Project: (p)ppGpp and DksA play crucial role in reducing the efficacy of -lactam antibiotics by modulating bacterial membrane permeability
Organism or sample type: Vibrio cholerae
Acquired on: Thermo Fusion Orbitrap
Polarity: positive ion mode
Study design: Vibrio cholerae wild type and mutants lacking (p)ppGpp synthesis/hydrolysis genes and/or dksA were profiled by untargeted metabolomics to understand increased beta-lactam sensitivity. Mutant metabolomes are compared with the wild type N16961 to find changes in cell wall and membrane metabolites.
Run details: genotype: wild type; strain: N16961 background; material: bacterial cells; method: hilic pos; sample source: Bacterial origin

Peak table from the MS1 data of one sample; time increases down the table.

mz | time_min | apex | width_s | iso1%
81.070 | 2.66 | 6.5e3 | 30 | -
573.884 | 2.66 | 6.4e3 | 9 | -
404.143 | 2.69 | 7.9e4 | 12 | 16
140.002 | 2.69 | 5.6e4 | 53 | -
181.028 | 2.69 | 5.2e4 | 55 | -
114.066 | 2.69 | 3.0e4 | 16 | -
468.582 | 2.69 | 2.9e4 | 32 | -
422.024 | 2.69 | 2.9e4 | 18 | -
222.020 | 2.69 | 2.8e4 | 18 | -
422.349 | 2.69 | 2.3e4 | 7 | -
502.973 | 2.69 | 1.8e4 | 18 | -
330.105 | 2.69 | 1.0e4 | 21 | -
735.725 | 2.69 | 8.4e3 | 9 | -
104.992 | 2.69 | 8.3e3 | 9 | -
474.574 | 2.69 | 7.3e3 | 25 | -
217.155 | 2.72 | 2.9e4 | 11 | -
587.860 | 2.72 | 2.0e4 | 18 | -
497.598 | 2.72 | 1.3e4 | 27 | -
459.980 | 2.72 | 1.3e4 | 16 | -
495.957 | 2.72 | 1.0e4 | 14 | -
111.092 | 2.72 | 6.9e3 | 19 | -
386.047 | 2.72 | 6.7e3 | 12 | -
156.984 | 2.72 | 6.4e3 | 30 | -
178.123 | 2.72 | 5.9e3 | 30 | -
320.295 | 2.75 | 3.2e4 | 11 | -
661.793 | 2.75 | 1.4e4 | 12 | -
199.001 | 2.75 | 1.1e4 | 51 | -
424.021 | 2.75 | 9.9e3 | 14 | -
184.144 | 2.75 | 9.6e3 | 58 | -
616.447 | 2.75 | 8.9e3 | 18 | -
247.227 | 2.75 | 7.7e3 | 35 | -
497.954 | 2.75 | 7.6e3 | 12 | -
309.247 | 2.75 | 6.5e3 | 12 | -
146.081 | 2.75 | 6.3e3 | 19 | -
269.101 | 2.78 | 5.6e4 | 18 | -
367.311 | 2.78 | 3.3e4 | 9 | -
486.553 | 2.78 | 3.0e4 | 30 | -
266.088 | 2.78 | 3.0e4 | 18 | -
270.316 | 2.78 | 1.9e4 | 9 | -
280.097 | 2.78 | 1.2e4 | 76 | -
284.099 | 2.78 | 1.1e4 | 14 | -
380.673 | 2.78 | 1.0e4 | 23 | -
326.148 | 2.78 | 9.1e3 | 7 | -
306.264 | 2.78 | 8.5e3 | 30 | -
593.206 | 2.78 | 8.1e3 | 12 | -
349.733 | 2.78 | 6.8e3 | 30 | -
141.164 | 2.78 | 6.7e3 | 18 | -
246.206 | 2.81 | 8.0e4 | 11 | 14
334.693 | 2.81 | 5.7e4 | 34 | -
320.717 | 2.81 | 5.0e4 | 32 | -
288.192 | 2.81 | 4.5e4 | 11 | -
244.787 | 2.81 | 4.0e4 | 34 | -
318.720 | 2.81 | 3.3e4 | 34 | -
396.647 | 2.81 | 3.2e4 | 28 | -
484.556 | 2.81 | 2.8e4 | 28 | -
164.057 | 2.81 | 2.6e4 | 14 | -
560.486 | 2.81 | 1.5e4 | 26 | -
318.279 | 2.81 | 1.4e4 | 19 | -
558.488 | 2.81 | 1.3e4 | 25 | -
495.601 | 2.81 | 1.1e4 | 32 | -
482.559 | 2.81 | 1.1e4 | 28 | -
202.013 | 2.81 | 9.6e3 | 12 | -
620.442 | 2.81 | 9.4e3 | 18 | -
634.418 | 2.81 | 9.2e3 | 27 | -
842.638 | 2.81 | 8.4e3 | 21 | -
291.775 | 2.81 | 8.0e3 | 32 | -
636.416 | 2.81 | 7.5e3 | 18 | -
419.671 | 2.81 | 7.1e3 | 28 | -
490.548 | 2.81 | 6.9e3 | 23 | -
115.087 | 2.81 | 6.5e3 | 37 | -
107.086 | 2.81 | 5.9e3 | 21 | -
336.691 | 2.84 | 8.5e4 | 32 | -
338.688 | 2.84 | 5.8e4 | 34 | -
394.649 | 2.84 | 4.0e4 | 30 | -
408.626 | 2.84 | 2.3e4 | 26 | -
137.107 | 2.84 | 2.3e4 | 12 | -
488.551 | 2.84 | 2.1e4 | 28 | -
472.576 | 2.84 | 2.0e4 | 32 | -
544.512 | 2.84 | 1.8e4 | 28 | -
466.585 | 2.84 | 1.5e4 | 28 | -
542.514 | 2.84 | 1.4e4 | 23 | -
378.675 | 2.84 | 1.3e4 | 28 | -
166.072 | 2.84 | 1.3e4 | 12 | -
421.668 | 2.84 | 1.3e4 | 23 | -
528.538 | 2.84 | 1.2e4 | 21 | -
880.502 | 2.84 | 1.2e4 | 27 | -
845.596 | 2.84 | 1.2e4 | 21 | -
562.483 | 2.84 | 1.1e4 | 30 | -
843.598 | 2.84 | 1.1e4 | 25 | -
511.575 | 2.84 | 1.1e4 | 28 | -
618.444 | 2.84 | 1.0e4 | 12 | -
189.073 | 2.84 | 1.0e4 | 11 | -
857.575 | 2.84 | 9.9e3 | 27 | -
304.743 | 2.84 | 9.5e3 | 30 | -
423.666 | 2.84 | 8.6e3 | 25 | -
376.678 | 2.84 | 8.3e3 | 19 | -
777.852 | 2.84 | 8.0e3 | 48 | -
75.055 | 2.84 | 7.0e3 | 51 | -
883.460 | 2.84 | 6.9e3 | 16 | -
275.075 | 2.84 | 6.5e3 | 9 | -
